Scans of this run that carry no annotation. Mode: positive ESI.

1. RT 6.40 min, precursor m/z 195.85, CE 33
163.82 | 1000
181.55 | 40

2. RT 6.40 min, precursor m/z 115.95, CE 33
83.89 | 1000
115.98 | 899
96.79 | 83
54.88 | 24
88.00 | 23
97.89 | 21

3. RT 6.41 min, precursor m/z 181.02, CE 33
133.99 | 1000
132.90 | 577
162.94 | 362
149.02 | 217
134.97 | 203
162.17 | 80
132.07 | 48
147.99 | 46
164.09 | 37

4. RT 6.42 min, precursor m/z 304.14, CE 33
286.73 | 1000
199.10 | 157

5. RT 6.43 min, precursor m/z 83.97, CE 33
83.84 | 1000

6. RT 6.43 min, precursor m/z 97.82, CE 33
97.97 | 1000
68.90 | 12
78.91 | 7
54.92 | 6

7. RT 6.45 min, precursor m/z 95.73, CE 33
94.93 | 1000
95.91 | 895

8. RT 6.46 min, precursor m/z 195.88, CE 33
163.81 | 1000
181.94 | 32
181.25 | 21

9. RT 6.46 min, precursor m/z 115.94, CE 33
83.94 | 1000
115.92 | 931
96.84 | 86
87.97 | 21

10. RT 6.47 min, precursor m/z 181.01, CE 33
133.97 | 1000
133.02 | 606
163.07 | 418
135.00 | 211
148.84 | 147
162.08 | 66
132.17 | 50
164.04 | 33
160.85 | 29

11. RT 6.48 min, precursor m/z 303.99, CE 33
286.85 | 1000
199.07 | 194
285.77 | 71
271.88 | 24
270.88 | 21
111.02 | 21

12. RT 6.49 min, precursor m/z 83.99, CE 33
83.78 | 1000

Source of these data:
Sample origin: Nicotiana tabacum
Strain: White Burley
Material: leaf
Method: LC-MS positive ion mode, Thermo LTQ
Project: M-CMV infected Nicotiana tabacum
Accession: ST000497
